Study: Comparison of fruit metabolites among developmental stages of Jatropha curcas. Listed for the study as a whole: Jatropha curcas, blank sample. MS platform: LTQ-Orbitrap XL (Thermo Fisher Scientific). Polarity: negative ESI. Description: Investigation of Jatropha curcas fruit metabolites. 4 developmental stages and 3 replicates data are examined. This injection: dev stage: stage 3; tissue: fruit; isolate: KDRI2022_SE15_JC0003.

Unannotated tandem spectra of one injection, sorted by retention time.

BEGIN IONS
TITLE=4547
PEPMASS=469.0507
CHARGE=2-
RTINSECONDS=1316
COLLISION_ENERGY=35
393.179 100
768.908 81
169.001 28
769.973 26
616.977 13
317.074 8
384.209 7
618.052 3
END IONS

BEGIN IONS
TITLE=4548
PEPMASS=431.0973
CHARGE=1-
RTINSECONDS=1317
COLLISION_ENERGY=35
311.046 100
341.069 6
END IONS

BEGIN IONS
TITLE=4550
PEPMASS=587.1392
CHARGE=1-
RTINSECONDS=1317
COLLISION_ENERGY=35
289.097 100
435.117 37
449.120 21
315.153 12
245.189 8
297.148 8
461.098 4
271.223 4
203.229 3
441.118 2
205.085 2
END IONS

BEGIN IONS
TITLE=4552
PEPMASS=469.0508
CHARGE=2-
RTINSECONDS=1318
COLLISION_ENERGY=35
393.176 100
768.918 79
168.964 27
769.991 23
617.004 10
317.261 9
384.238 7
598.858 2
END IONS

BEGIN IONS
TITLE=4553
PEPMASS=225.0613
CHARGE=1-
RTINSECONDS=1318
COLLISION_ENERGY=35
179.089 100
207.078 4
END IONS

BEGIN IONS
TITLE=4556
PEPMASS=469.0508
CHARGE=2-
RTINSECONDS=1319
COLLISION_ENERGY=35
393.231 100
768.972 76
169.020 28
769.927 25
617.092 10
317.226 9
771.070 7
384.225 7
394.137 4
618.070 2
END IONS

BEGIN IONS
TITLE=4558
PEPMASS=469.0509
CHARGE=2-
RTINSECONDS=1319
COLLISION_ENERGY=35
393.124 100
768.906 85
168.993 29
769.953 28
617.024 11
317.104 9
384.093 5
459.330 2
END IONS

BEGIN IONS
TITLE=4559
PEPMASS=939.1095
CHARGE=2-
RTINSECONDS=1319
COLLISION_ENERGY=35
768.974 100
787.019 9
617.005 8
599.016 3
END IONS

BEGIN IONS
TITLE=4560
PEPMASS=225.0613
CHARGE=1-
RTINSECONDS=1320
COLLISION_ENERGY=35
178.969 100
207.099 3
END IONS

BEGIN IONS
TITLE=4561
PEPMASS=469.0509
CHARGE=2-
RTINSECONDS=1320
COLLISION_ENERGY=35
393.203 100
768.902 72
169.010 29
769.950 27
617.040 13
317.198 9
384.023 4
771.086 4
394.193 4
618.026 3
384.817 2
END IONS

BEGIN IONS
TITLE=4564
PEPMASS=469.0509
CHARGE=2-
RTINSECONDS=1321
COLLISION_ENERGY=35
393.189 100
768.913 76
169.010 27
770.042 24
616.965 9
317.010 7
384.155 6
618.083 3
599.073 2
END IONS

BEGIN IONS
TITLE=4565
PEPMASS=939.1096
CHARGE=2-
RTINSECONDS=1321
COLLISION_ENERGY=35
768.942 100
787.024 9
617.036 9
599.018 2
END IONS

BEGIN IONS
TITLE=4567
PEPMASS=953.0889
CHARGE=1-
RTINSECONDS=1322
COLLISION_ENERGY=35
934.772 100
916.935 13
909.090 3
END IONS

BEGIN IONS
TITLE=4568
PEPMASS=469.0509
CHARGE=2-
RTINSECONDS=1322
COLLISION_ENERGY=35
393.185 100
768.890 74
169.014 30
769.977 24
617.077 10
317.216 8
771.095 5
384.077 4
394.122 3
618.086 2
END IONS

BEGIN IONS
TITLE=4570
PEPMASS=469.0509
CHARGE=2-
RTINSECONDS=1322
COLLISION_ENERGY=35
393.173 100
768.904 78
169.009 27
770.051 22
616.963 12
317.170 9
384.214 6
459.524 4
618.088 3
598.920 2
END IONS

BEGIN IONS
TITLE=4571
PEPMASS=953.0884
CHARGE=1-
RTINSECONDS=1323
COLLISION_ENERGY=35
934.793 100
916.874 13
908.981 4
END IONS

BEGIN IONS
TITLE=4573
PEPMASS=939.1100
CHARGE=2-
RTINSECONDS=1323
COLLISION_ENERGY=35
768.873 100
786.931 9
617.082 8
601.084 2
END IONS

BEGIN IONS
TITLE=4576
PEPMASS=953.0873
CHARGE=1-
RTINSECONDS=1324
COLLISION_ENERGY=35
934.821 100
916.906 12
909.031 4
END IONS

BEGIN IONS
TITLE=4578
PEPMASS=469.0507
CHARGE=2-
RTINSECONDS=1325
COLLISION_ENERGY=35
393.201 100
768.964 74
168.965 24
769.979 21
617.076 11
317.173 9
459.753 5
384.216 5
618.032 2
END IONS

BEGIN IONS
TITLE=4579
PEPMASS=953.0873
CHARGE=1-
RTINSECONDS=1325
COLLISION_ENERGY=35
935.776 100
917.992 13
910.113 3
917.296 2
END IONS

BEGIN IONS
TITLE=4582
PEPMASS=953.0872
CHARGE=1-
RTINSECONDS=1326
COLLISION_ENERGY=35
934.840 100
916.995 12
908.917 4
END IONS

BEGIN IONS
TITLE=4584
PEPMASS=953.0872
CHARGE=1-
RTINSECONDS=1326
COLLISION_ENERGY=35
935.731 100
917.881 15
910.031 3
END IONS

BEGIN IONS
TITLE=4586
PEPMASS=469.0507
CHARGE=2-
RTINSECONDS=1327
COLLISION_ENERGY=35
393.064 100
768.902 97
169.090 30
770.021 28
393.706 18
459.448 15
617.090 12
317.135 7
384.181 6
454.688 4
460.144 3
618.036 3
END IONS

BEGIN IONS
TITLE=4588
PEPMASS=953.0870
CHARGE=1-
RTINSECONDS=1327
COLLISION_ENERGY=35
934.822 100
916.846 14
908.885 4
END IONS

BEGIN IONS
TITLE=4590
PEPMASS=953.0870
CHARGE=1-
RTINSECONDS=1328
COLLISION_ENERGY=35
935.781 100
917.815 14
909.907 3
END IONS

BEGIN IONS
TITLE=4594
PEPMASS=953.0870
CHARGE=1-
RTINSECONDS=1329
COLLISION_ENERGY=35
934.788 100
916.888 14
909.078 3
END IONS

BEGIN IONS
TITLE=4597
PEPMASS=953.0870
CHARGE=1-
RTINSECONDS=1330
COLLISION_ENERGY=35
935.851 100
935.023 21
917.810 18
909.932 3
END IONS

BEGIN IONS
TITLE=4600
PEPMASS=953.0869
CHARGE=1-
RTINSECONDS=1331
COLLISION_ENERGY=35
934.851 100
916.918 13
908.936 2
END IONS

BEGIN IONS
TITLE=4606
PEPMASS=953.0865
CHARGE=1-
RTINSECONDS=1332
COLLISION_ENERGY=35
934.770 100
916.881 16
END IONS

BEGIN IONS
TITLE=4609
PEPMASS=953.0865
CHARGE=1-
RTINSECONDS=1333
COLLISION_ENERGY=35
935.731 100
917.838 13
END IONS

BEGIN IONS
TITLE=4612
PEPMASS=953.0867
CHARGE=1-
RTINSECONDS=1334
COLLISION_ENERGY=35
934.785 100
916.903 14
END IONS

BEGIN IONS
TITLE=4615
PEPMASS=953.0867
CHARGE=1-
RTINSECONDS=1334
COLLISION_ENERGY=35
935.746 100
917.885 12
917.249 2
END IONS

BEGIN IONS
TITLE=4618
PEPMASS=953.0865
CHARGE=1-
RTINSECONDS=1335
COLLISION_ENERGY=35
934.834 100
916.949 15
908.922 2
END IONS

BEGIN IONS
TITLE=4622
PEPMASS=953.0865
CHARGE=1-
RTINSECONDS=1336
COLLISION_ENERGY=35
935.882 100
935.268 43
917.818 19
910.087 2
END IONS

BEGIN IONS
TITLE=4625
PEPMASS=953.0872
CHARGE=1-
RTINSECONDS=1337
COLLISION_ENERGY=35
934.800 100
916.869 14
END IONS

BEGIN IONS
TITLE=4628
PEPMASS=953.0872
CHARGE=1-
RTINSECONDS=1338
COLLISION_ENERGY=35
935.782 100
917.791 15
END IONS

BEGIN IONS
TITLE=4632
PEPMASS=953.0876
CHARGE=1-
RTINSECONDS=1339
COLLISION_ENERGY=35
934.766 100
916.857 16
908.942 2
END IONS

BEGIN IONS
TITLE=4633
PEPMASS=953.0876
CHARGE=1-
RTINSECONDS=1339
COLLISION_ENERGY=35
935.885 100
935.257 54
917.905 18
917.109 4
910.000 2
END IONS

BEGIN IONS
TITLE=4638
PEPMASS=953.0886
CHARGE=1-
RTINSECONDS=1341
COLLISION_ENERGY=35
934.799 100
916.958 14
908.855 2
END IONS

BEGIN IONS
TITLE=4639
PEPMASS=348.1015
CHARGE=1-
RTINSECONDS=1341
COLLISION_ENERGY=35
207.040 100
304.036 84
END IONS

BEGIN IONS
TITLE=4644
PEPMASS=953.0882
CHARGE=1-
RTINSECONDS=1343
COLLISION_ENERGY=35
934.754 100
916.869 15
908.883 2
END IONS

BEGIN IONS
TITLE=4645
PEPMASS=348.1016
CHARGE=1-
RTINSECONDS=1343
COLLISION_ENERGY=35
207.033 100
304.051 84
END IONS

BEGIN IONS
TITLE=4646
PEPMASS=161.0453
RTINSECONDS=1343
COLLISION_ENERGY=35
130.987 100
112.958 97
143.074 55
88.992 47
101.084 41
125.067 38
97.045 35
84.968 23
71.042 20
83.048 16
72.881 12
99.082 10
87.008 10
81.014 8
115.010 8
141.164 5
129.142 3
102.879 3
75.068 2
END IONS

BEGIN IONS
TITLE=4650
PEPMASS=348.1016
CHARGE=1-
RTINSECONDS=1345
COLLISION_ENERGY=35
207.023 100
304.042 79
END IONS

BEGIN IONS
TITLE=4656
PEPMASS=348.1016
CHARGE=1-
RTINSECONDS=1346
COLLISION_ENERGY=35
207.033 100
304.105 81
END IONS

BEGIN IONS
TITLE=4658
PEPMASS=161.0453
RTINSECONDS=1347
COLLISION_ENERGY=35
131.088 100
113.007 78
143.055 44
89.039 39
125.035 34
97.099 26
101.061 24
84.994 20
71.017 14
73.031 12
59.082 9
83.036 9
87.092 6
99.134 6
114.979 6
75.078 5
132.938 4
141.157 4
116.977 4
81.045 3
103.087 2
END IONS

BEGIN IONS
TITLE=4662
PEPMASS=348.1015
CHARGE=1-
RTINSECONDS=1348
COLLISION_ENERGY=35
207.173 100
304.065 81
END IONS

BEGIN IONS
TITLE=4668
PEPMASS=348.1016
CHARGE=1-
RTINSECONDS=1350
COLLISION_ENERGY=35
207.033 100
304.051 82
END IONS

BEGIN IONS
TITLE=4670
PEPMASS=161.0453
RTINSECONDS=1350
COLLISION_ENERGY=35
130.981 100
112.979 97
89.007 53
125.029 45
142.986 43
101.092 42
97.099 36
85.078 24
59.084 14
73.078 13
71.096 13
83.043 11
132.904 9
99.123 6
87.002 6
75.053 4
80.987 4
129.033 4
END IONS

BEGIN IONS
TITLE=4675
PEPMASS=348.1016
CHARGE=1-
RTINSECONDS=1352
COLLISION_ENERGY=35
207.114 100
304.159 86
END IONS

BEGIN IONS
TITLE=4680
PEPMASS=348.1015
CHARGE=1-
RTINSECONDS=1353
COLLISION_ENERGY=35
207.047 100
304.038 84
END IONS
